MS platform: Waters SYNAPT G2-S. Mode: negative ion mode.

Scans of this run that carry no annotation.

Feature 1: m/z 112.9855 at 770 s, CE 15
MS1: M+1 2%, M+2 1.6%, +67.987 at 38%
over 25% | 97.9029, 61.9149, 83.0185, 87.9601, 93.0886, 101.0743

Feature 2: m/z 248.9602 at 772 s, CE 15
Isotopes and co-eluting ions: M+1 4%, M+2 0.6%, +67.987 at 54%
over 25% | 112.9197, 131.0638, 208.0895, 163.0244, 229.9515

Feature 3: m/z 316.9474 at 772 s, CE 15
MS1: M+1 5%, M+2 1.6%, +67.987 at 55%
over 25% | 112.9861, 120.0590
5 to 25% | 126.0343, 90.9834, 80.9650, 209.0220

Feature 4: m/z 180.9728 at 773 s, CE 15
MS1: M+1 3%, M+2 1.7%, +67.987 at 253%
over 25% | 138.9318

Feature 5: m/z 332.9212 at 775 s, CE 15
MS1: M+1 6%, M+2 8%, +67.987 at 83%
over 25% | 146.0736, 266.1520, 190.1832, 197.9053, 114.9883, 112.9837

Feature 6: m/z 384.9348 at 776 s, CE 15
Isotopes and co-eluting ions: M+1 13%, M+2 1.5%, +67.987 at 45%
over 25% | 112.9860, 174.9897, 326.1471, 257.8328, 183.0046
5 to 25% | 341.1948

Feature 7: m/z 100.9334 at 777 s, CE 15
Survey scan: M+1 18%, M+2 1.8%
over 25% | 91.4877, 100.9310

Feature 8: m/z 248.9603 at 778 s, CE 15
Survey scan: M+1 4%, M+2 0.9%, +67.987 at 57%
over 25% | 128.9083, 128.8866, 77.0984, 221.1761, 126.0694, 201.0977, 108.0754, 232.2751, 196.1809, 75.0013, 103.0402, 151.9761, 112.0507, 159.0454, 209.0511, 222.1167, 234.1099, 176.1456, 52.0079, 85.9990, 172.1460, 186.1597

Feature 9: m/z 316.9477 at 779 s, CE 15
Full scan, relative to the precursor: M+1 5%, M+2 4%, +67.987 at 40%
over 25% | 112.9848, 183.9424, 218.1064, 167.0312, 112.9419, 154.9490

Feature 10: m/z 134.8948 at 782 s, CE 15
over 25% | 134.8938, 99.9253

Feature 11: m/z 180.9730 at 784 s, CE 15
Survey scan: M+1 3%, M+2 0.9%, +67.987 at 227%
over 25% | 119.0503, 120.0521, 92.8561

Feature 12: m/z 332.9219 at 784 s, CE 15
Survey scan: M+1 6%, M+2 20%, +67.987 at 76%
over 25% | 112.9849, 116.9283, 233.1075, 249.0851, 194.0505

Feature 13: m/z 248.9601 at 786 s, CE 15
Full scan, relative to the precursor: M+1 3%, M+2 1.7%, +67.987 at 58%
over 25% | 50.0388, 70.9892, 176.0121, 208.1396, 176.2025, 246.7385, 181.1340, 99.9597, 245.1716, 194.9539, 195.7928, 208.0512, 85.9423, 232.9674, 221.8017, 58.9615, 124.0630, 149.0839

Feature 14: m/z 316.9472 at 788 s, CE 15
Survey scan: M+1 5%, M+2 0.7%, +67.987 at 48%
over 25% | 52.7420, 112.9840, 277.1048

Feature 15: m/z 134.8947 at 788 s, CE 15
over 25% | 134.8947, 99.9240, 93.0337

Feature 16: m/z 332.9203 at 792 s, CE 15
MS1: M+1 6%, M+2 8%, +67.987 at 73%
over 25% | 112.9859, 265.1515, 181.0496, 242.9897
5 to 25% | 191.9514, 116.9307, 166.9548, 225.0718, 314.0021

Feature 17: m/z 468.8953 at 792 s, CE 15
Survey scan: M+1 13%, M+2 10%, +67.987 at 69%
over 25% | 112.9854
5 to 25% | 175.0273, 265.1575, 181.0449, 316.9494, 250.9706, 158.8023
up to 5% | 248.9572, 175.1531, 113.0321, 352.0690

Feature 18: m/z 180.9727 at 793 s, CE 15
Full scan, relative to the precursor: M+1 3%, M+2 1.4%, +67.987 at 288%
over 25% | 140.9328, 119.0502

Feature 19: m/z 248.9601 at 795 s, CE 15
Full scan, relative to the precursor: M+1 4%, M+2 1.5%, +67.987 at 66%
over 25% | 236.1501, 155.1407, 239.1946, 93.9330, 143.0840, 213.8910, 75.9795, 71.0961, 205.1173, 242.7477, 106.0151, 246.7580, 128.1137, 140.1738, 242.9890, 111.9622, 149.9368, 232.2895, 112.9846, 193.0754, 232.9164, 178.0948

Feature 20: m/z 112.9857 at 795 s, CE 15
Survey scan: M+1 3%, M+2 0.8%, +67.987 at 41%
over 25% | 99.9284, 59.4044, 58.8004

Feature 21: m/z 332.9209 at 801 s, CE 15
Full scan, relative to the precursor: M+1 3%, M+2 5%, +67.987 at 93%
over 25% | 110.9490, 112.9856, 294.1501, 205.0287, 109.9350, 137.0616, 212.0787, 158.0323, 294.1389, 146.0708, 61.0742, 189.0773, 249.1122, 61.9886, 221.0418, 234.9748

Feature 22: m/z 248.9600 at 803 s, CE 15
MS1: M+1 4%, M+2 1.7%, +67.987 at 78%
over 25% | 141.0323, 204.8168, 188.0015, 110.0263, 207.0055, 86.9718, 112.9173, 115.9399, 167.9453, 112.9833, 165.0957, 236.8338, 67.0719, 237.2579, 74.9772, 88.8645, 118.1398, 108.9232, 170.0936, 99.9742, 106.0378, 51.0244

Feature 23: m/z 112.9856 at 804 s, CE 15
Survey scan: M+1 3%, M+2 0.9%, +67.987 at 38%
over 25% | 110.8628, 90.9441, 99.9254, 80.5650, 81.6307

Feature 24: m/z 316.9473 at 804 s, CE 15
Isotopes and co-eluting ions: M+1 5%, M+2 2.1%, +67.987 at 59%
over 25% | 136.8953, 186.9310, 87.9938, 157.9321, 137.9115, 189.0322, 156.8664, 129.9384, 186.9193, 120.8962, 86.9747, 84.9393, 118.9655, 156.8850, 225.1149, 239.1245, 112.9848, 162.8175, 217.8367

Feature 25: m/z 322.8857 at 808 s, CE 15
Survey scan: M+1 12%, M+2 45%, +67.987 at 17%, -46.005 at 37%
over 25% | 197.0281, 183.0133, 130.9661, 146.9608, 152.8808
5 to 25% | 102.9346, 174.9526, 86.9744, 198.0312, 235.8708, 173.8699, 173.8934, 143.8957, 184.7762, 132.9272, 211.0423, 118.9685, 184.8545, 171.8624, 163.8873, 218.8483, 127.8887

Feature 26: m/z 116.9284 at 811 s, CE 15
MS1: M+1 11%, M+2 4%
over 25% | 99.9261, 116.9273, 100.9260
5 to 25% | 79.9016, 62.9617
up to 5% | 101.9248, 105.8981, 73.9583, 79.8725, 88.9031, 111.8479

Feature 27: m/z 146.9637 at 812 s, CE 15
over 25% | 70.2584

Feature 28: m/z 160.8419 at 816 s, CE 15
over 25% | 119.9065

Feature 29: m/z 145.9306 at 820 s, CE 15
over 25% | 113.2849, 63.6773, 54.1008, 137.5833, 110.0986, 93.8977
5 to 25% | 79.1524, 90.9612, 111.4597

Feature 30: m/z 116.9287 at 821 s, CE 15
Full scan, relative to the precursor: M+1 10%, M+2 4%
over 25% | 99.9242

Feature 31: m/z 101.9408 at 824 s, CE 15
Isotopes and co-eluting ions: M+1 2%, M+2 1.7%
over 25% | 85.5561, 70.1214

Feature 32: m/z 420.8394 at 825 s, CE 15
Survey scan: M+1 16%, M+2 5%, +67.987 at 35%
over 25% | 130.8883, 218.8692, 206.8497, 149.9069, 250.8415, 151.9221, 146.9394, 174.8788, 222.8464, 190.9264, 128.8745, 239.9020, 102.9498, 195.9169, 216.8382, 355.8297
5 to 25% | 219.0916, 218.8495, 283.8117, 220.8314, 166.9122, 219.8565

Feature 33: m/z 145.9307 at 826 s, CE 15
over 25% | 123.9538, 87.1054, 98.8972, 111.8624, 99.8781, 71.0484

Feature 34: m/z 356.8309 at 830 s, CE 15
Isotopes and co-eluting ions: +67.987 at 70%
over 25% | 206.8507, 250.8415
5 to 25% | 227.8489, 150.9145, 222.8427, 150.9190, 221.8364, 204.8339, 132.9066, 248.3054, 148.8986, 203.8290, 149.9069, 245.9499, 152.9010, 243.8809, 133.9067, 199.8967, 152.9130, 222.8519, 133.0426, 112.9858

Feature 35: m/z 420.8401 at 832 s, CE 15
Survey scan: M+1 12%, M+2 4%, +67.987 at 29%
over 25% | 206.8507, 174.8787, 146.9382, 218.8689, 149.9080, 102.9494
5 to 25% | 248.8436, 150.9151, 195.9138, 118.9434, 216.8373, 151.9252, 74.9547, 296.3496, 188.0919, 220.8563, 130.8879, 306.8301, 220.8271, 216.8457, 204.8535, 242.9345

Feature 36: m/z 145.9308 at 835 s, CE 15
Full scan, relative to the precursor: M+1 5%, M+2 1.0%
over 25% | 107.7405, 102.2010, 111.0621, 55.3780, 71.0247

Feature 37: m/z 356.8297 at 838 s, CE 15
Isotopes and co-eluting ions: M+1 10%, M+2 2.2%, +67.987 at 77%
over 25% | 206.8494, 148.9005, 250.8389
5 to 25% | 207.8603, 274.8768, 207.8475, 166.9123, 189.0652, 207.8526, 243.8798, 268.8122, 302.7842, 185.8398, 224.8301, 235.8601, 220.8309, 222.8444, 227.8472, 209.8736, 143.8862, 267.8417, 310.8217

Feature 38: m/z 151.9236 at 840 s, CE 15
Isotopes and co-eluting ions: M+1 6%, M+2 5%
over 25% | 93.0449

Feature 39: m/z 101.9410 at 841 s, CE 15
over 25% | 56.2070

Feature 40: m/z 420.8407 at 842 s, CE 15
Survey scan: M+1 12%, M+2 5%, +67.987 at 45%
over 25% | 149.9083, 174.8784, 151.9290, 294.8313, 218.8677, 206.8499, 250.8388
5 to 25% | 102.9478, 239.9013, 131.8970, 204.8600, 147.9136, 204.8542, 263.8456, 172.8676, 266.8265, 130.8928, 249.8378, 291.8192, 151.9227, 162.9325, 58.9595

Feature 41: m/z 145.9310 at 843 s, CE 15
over 25% | 59.0392, 101.1055, 139.6522

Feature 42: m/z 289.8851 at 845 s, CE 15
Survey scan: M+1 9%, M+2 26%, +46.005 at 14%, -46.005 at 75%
over 25% | 226.8742, 101.9352, 155.9506, 147.8920, 156.8958, 228.8860, 227.8634, 229.8667, 227.8967, 227.8865, 226.8813, 165.8974, 183.0196, 225.8715, 209.8545, 227.8456, 230.0519

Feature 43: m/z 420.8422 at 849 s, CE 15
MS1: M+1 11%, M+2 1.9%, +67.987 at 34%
over 25% | 218.8690, 195.9145, 206.8492, 250.8430, 239.9054, 149.9083, 151.9226, 153.0516
5 to 25% | 216.8716, 222.8525, 204.8492, 146.9392, 220.8275, 262.8625, 222.8453, 289.3526, 187.0063, 249.8448, 262.8427, 194.9028, 290.9128, 220.8502

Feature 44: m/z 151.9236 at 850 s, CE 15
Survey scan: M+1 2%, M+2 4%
over 25% | 78.9595

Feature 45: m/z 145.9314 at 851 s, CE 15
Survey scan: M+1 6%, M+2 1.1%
over 25% | 51.3749, 127.0493, 67.7973, 70.6096, 106.7853, 89.5730
5 to 25% | 125.0629

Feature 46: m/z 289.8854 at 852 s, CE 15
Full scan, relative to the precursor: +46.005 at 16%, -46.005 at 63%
over 25% | 208.8664, 227.8481, 227.8574, 245.8553, 227.8873, 225.8719
5 to 25% | 245.8611, 207.8566, 229.8443, 227.8638, 229.8733, 156.8817, 148.9001, 246.8643, 210.8638, 243.8825

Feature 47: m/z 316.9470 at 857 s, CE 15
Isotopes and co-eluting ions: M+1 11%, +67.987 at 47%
over 25% | 228.8911, 209.8668, 185.9097, 116.9275, 135.9441, 226.8780, 226.8842, 209.8754
5 to 25% | 228.8813, 210.8614, 208.8725, 156.9591, 185.8683, 154.9477, 73.9444, 185.9014, 147.8921, 128.9278, 168.8674

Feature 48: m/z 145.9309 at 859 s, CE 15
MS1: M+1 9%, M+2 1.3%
over 25% | 139.4948, 58.0965

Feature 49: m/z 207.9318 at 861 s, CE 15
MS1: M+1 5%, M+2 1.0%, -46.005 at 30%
over 25% | 119.9490, 106.7685, 166.9127, 61.4136

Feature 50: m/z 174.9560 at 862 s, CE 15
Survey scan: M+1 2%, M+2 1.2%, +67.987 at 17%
over 25% | 86.9772

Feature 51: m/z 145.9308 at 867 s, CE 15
over 25% | 128.6983, 89.7842

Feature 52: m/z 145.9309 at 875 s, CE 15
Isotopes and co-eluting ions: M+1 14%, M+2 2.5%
over 25% | 51.4806, 63.8211, 84.7164, 104.1770, 140.3964, 142.8906

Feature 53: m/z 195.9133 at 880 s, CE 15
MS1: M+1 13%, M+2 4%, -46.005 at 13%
over 25% | 132.9091

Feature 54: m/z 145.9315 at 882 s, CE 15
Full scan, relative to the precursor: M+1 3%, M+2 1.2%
over 25% | 53.2833

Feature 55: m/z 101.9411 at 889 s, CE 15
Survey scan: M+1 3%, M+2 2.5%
over 25% | 52.2652

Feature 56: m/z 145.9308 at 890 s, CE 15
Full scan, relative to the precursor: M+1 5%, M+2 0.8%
over 25% | 126.0860, 58.5482

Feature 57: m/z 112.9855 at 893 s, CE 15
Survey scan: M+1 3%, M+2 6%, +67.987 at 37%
over 25% | 99.9237

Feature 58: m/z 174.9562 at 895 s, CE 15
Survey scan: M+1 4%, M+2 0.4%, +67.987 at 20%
over 25% | 61.2629, 86.9748, 165.6237, 150.9641, 79.5663

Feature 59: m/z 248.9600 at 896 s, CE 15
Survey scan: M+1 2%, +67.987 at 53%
over 25% | 78.9588, 152.9164, 136.9302

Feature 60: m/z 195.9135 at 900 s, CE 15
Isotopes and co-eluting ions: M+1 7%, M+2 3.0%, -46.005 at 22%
over 25% | 151.9184
